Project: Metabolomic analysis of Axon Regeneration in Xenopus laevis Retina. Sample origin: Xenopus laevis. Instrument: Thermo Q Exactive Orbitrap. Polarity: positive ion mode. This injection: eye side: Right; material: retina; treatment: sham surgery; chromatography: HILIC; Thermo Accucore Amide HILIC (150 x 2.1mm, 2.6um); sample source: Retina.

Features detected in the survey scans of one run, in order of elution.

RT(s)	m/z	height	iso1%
51	615.325	2.4e5	-
51	625.390	2.4e5	36
51	81.045	2.4e5	-
51	318.278	2.3e5	-
51	240.180	2.2e5	-
51	506.323	2.2e5	28
51	242.283	2.2e5	-
51	516.388	2.2e5	19
51	144.982	2.0e5	-
51	95.061	2.0e5	-
51	73.077	2.0e5	-
51	483.247	1.9e5	-
51	564.357	1.9e5	29
51	365.156	1.9e5	-
51	97.076	1.9e5	-
51	337.145	1.9e5	-
51	786.474	1.8e5	-
51	127.123	1.8e5	-
51	550.349	1.8e5	-
51	368.424	1.8e5	-
51	409.182	1.8e5	-
51	525.286	1.7e5	-
51	123.079	1.7e5	-
51	453.208	1.7e5	-
51	114.128	1.6e5	-
51	128.118	1.6e5	-
51	594.375	1.6e5	-
51	460.310	1.5e5	-
51	560.414	1.5e5	-
51	285.327	1.4e5	-
51	659.351	1.4e5	20
51	239.148	1.4e5	-
51	449.286	1.4e5	28
51	132.003	1.4e5	-
51	106.086	1.4e5	-
51	675.325	1.3e5	-
51	326.253	1.3e5	-
51	313.320	1.3e5	-
51	212.149	1.3e5	-
51	150.127	1.3e5	-
51	183.162	1.3e5	-
51	119.118	1.3e5	-
51	166.107	1.2e5	-
51	114.066	1.2e5	-
51	69.045	1.2e5	-
51	129.138	1.2e5	-
51	181.169	1.2e5	-
51	669.416	1.2e5	-
51	169.169	1.1e5	-
51	158.153	1.1e5	-
51	743.451	1.1e5	-
51	210.133	1.1e5	-
51	314.304	1.1e5	-
51	156.149	1.1e5	-
51	348.325	1.0e5	-
51	703.377	1.0e5	45
51	338.260	1.0e5	33
51	604.440	1.0e5	63
51	312.361	1.0e5	-
51	270.315	1.0e5	-
51	215.125	1.0e5	-
51	573.409	1.0e5	-
51	371.091	9.3e4	-
51	389.250	9.3e4	-
51	462.296	9.3e4	-
51	526.429	9.2e4	-
51	208.117	9.1e4	-
51	285.289	9.1e4	-
51	474.290	9.1e4	-
51	685.390	8.9e4	-
51	258.278	8.8e4	-
51	753.516	8.7e4	-
51	512.414	8.6e4	-
51	434.265	8.4e4	-
51	744.444	8.4e4	-
51	830.499	8.3e4	-
51	617.322	8.2e4	-
51	205.191	8.0e4	-
51	701.422	7.8e4	-
51	195.122	7.8e4	-
51	94.065	7.7e4	-
51	541.260	7.7e4	-
51	796.539	7.7e4	-
51	384.294	7.6e4	-
51	504.336	7.5e4	-
51	651.396	7.5e4	-
51	374.341	7.4e4	-
51	438.378	7.4e4	-
51	400.304	7.3e4	-
51	482.403	7.3e4	-
51	556.440	7.3e4	-
51	144.138	7.2e4	-
51	570.456	7.2e4	-
51	468.388	7.2e4	-
51	142.134	7.2e4	-
51	354.284	7.0e4	-
51	271.274	6.9e4	-
51	90.092	6.7e4	-
56	87.100	8.4e5	-
56	284.206	8.3e5	23
56	102.128	7.0e5	7
56	103.095	4.8e5	-
56	69.045	4.0e5	-
56	284.340	3.6e5	-
56	101.108	3.3e5	-
56	183.162	2.5e5	-
56	268.211	1.9e5	-
56	128.118	1.6e5	-
56	250.201	1.6e5	-
56	284.341	1.3e5	-
56	278.232	1.1e5	-
56	82.053	1.1e5	-
56	73.077	1.1e5	-
56	517.392	9.3e4	-
56	114.066	8.9e4	-
56	298.185	8.7e4	-
56	75.094	8.4e4	-
56	389.176	8.1e4	-
58	610.370	1.5e6	-
58	144.982	1.5e6	-
58	349.182	1.4e6	15
58	566.344	1.4e6	34
58	432.279	1.4e6	17
58	155.144	1.3e6	5
58	139.123	1.3e6	11
58	118.086	1.2e6	-
58	620.435	1.2e6	31
58	488.357	1.2e6	27
58	116.107	1.1e6	-
58	654.396	1.1e6	42
58	365.156	1.1e6	13
58	698.422	1.0e6	30
58	277.113	1.0e6	18
58	522.318	1.0e6	26
58	631.300	1.0e6	31
58	328.232	1.0e6	14
58	587.273	9.9e5	27
58	228.268	9.9e5	15
58	409.182	9.6e5	-
58	553.312	9.5e5	29
58	321.130	9.4e5	-
58	160.133	9.4e5	-
58	393.208	9.2e5	15
58	100.112	8.9e5	-
58	597.339	8.9e5	35
58	493.312	8.8e5	22
58	326.377	8.8e5	20
58	196.206	8.8e5	17
58	313.198	8.7e5	15
58	331.208	8.6e5	11
58	318.278	8.3e5	24
58	476.305	8.1e5	23
58	337.146	8.0e5	21
58	664.461	7.9e5	36
58	641.365	7.7e5	42
58	141.138	7.7e5	6
58	453.209	7.3e5	-
58	527.274	7.2e5	23
58	296.294	7.1e5	-
58	119.118	6.9e5	-
58	537.338	6.9e5	28
58	312.289	6.8e5	12
58	215.125	6.6e5	-
58	127.123	6.5e5	-
58	150.127	6.4e5	-
58	242.284	6.3e5	-
58	153.138	6.3e5	-
58	130.159	6.2e5	-
58	146.980	6.2e5	-
58	472.362	6.1e5	23
58	348.325	6.1e5	29
58	509.286	6.1e5	-
58	444.331	5.9e5	24
58	240.180	5.9e5	8
58	132.003	5.9e5	-
58	543.247	5.8e5	25
58	314.305	5.7e5	-
58	685.391	5.7e5	-
58	449.286	5.7e5	21
58	270.279	5.7e5	-
58	675.326	5.6e5	37
58	368.424	5.5e5	20
58	366.291	5.5e5	15
58	708.487	5.5e5	37
58	182.190	5.4e5	16
58	111.092	5.3e5	-
58	342.336	5.2e5	-
58	437.235	5.2e5	32
58	719.352	5.1e5	47
58	210.133	5.0e5	-
58	478.292	5.0e5	32
58	483.247	4.9e5	23
58	155.154	4.9e5	-
58	571.300	4.8e5	30
58	195.122	4.8e5	-
58	308.242	4.7e5	12
58	330.315	4.7e5	-
58	520.331	4.7e5	25
58	497.235	4.7e5	26
58	277.104	4.5e5	-
58	336.273	4.4e5	20
58	371.091	4.4e5	-
58	612.367	4.4e5	37
58	581.365	4.3e5	-
58	374.341	4.2e5	26
58	506.323	4.2e5	49
58	136.112	4.2e5	-
58	188.164	4.2e5	-
58	129.139	4.1e5	-
58	742.448	4.1e5	44
58	338.260	4.0e5	23
58	208.118	4.0e5	-
58	114.128	4.0e5	-
58	481.261	4.0e5	-
58	91.055	3.9e5	-
58	104.109	3.9e5	-
58	95.061	3.8e5	-
58	233.078	3.8e5	-
58	285.289	3.8e5	-
58	615.325	3.7e5	35
58	212.149	3.6e5	-
58	302.284	3.6e5	-
58	104.105	3.5e5	-
58	121.974	3.5e5	-
58	205.191	3.5e5	-
58	81.045	3.4e5	-
58	296.242	3.3e5	-
58	270.315	3.3e5	-
58	195.149	3.3e5	-
58	174.149	3.3e5	-
58	625.391	3.2e5	36
58	786.475	3.1e5	46
58	550.349	3.1e5	49
58	239.148	3.1e5	-
58	729.417	3.1e5	-
58	255.156	3.0e5	-
58	254.284	3.0e5	-
58	158.154	3.0e5	-
58	123.079	3.0e5	-
58	541.261	3.0e5	-
58	387.086	2.9e5	-
58	340.320	2.9e5	-
58	251.185	2.8e5	-
58	312.362	2.8e5	-
58	172.169	2.8e5	-
58	416.284	2.8e5	-
58	659.352	2.7e5	-
58	272.294	2.7e5	-
58	122.096	2.7e5	-
58	499.221	2.7e5	-
58	90.977	2.7e5	-
58	202.180	2.7e5	-
58	228.232	2.7e5	-
58	414.336	2.6e5	-
58	313.320	2.6e5	-
58	462.297	2.6e5	23
58	763.378	2.6e5	-
58	140.068	2.6e5	-
58	752.514	2.6e5	-
58	560.414	2.6e5	-
58	120.081	2.5e5	-
58	143.118	2.4e5	-
58	368.351	2.4e5	-
58	495.089	2.4e5	-
58	108.081	2.4e5	-
58	173.078	2.4e5	-
58	144.138	2.4e5	-
58	71.082	2.4e5	-
58	400.305	2.4e5	-
58	465.260	2.3e5	-
58	326.253	2.3e5	-
58	258.278	2.3e5	-
58	428.336	2.2e5	-
58	271.274	2.2e5	-
58	97.076	2.2e5	-
58	389.250	2.1e5	-
58	434.266	2.1e5	-
58	405.260	2.1e5	-
58	155.118	2.0e5	-
58	669.417	2.0e5	-
58	405.052	2.0e5	-
58	773.443	2.0e5	-
58	564.357	2.0e5	-
58	280.299	2.0e5	-
58	116.143	1.9e5	-
58	807.404	1.9e5	-
58	117.102	1.9e5	-
58	713.443	1.8e5	-
58	439.221	1.8e5	-
58	703.378	1.8e5	54
58	289.140	1.7e5	-
58	148.133	1.7e5	-
58	299.305	1.7e5	-
58	172.979	1.7e5	-
58	214.216	1.7e5	-
58	156.042	1.7e5	-
58	148.097	1.7e5	-
58	162.127	1.7e5	-
58	172.133	1.7e5	-
58	222.170	1.7e5	-
58	350.166	1.7e5	-
58	342.101	1.6e5	-
58	94.065	1.6e5	-
58	525.287	1.6e5	-
58	134.096	1.6e5	-
58	104.104	1.6e5	-
58	106.065	1.6e5	-
58	226.951	1.6e5	-
58	84.064	1.6e5	-
58	126.128	1.6e5	-
58	594.375	1.5e5	56
58	347.130	1.5e5	-
58	280.190	1.5e5	-
58	183.149	1.5e5	-
58	334.286	1.5e5	-
58	354.284	1.5e5	-
58	169.133	1.5e5	-
58	301.074	1.5e5	-
58	303.141	1.5e5	-
58	200.200	1.5e5	-
58	202.143	1.4e5	-
58	164.143	1.4e5	-
58	124.076	1.4e5	-
58	512.414	1.4e5	-
58	316.320	1.4e5	-
58	425.286	1.4e5	-
58	165.138	1.4e5	-
58	796.539	1.4e5	-
58	276.268	1.4e5	-
58	242.247	1.4e5	-
58	283.174	1.3e5	-
58	240.268	1.3e5	-
58	184.112	1.3e5	-
58	176.143	1.3e5	-
58	570.457	1.3e5	-
58	169.170	1.3e5	-
58	128.143	1.3e5	-
58	130.123	1.2e5	-
58	474.290	1.2e5	-
58	550.627	1.2e5	-
58	91.054	1.2e5	-
58	141.102	1.2e5	-
58	104.079	1.2e5	-
58	104.110	1.2e5	-
58	347.167	1.1e5	-
58	122.073	1.1e5	-
58	129.102	1.1e5	-
58	208.133	1.1e5	-
58	81.988	1.1e5	-
58	181.169	1.0e5	-
58	378.197	1.0e5	-
58	430.264	9.9e4	-
58	386.237	9.6e4	-
58	376.356	9.6e4	-
58	394.322	9.5e4	-
58	526.430	9.5e4	-
58	362.304	9.4e4	-
58	482.404	9.3e4	-
58	830.501	9.2e4	-
58	614.482	9.1e4	-
58	291.216	9.1e4	-
58	130.065	9.0e4	-
58	159.113	9.0e4	-
58	590.425	8.7e4	-
58	403.192	8.6e4	-
58	286.310	8.4e4	-
58	245.135	8.4e4	-
58	232.115	8.3e4	-
58	209.201	8.3e4	-
58	373.261	8.3e4	-
58	438.378	8.3e4	-
58	252.143	7.9e4	-
58	874.526	7.9e4	-
58	574.394	7.8e4	-
58	408.367	7.7e4	-
61	79.990	1.3e6	-
61	87.092	7.6e5	-
61	372.258	5.5e5	-
61	611.373	5.0e5	13
61	115.123	4.0e5	-
61	568.341	4.0e5	40
61	516.388	3.1e5	-
61	460.310	2.0e5	-
61	582.368	1.7e5	-
61	104.110	1.5e5	-
61	391.192	1.5e5	-
61	638.401	1.4e5	-
61	368.288	1.3e5	-
61	482.264	1.3e5	-
61	573.296	1.2e5	-
61	342.211	1.2e5	-
61	604.440	1.2e5	-
61	90.092	1.1e5	-
61	74.096	1.1e5	-
61	622.441	1.1e5	-
61	608.383	1.1e5	-
61	569.313	9.7e4	-
61	185.159	9.5e4	-
61	753.516	9.5e4	-
61	536.364	9.2e4	-
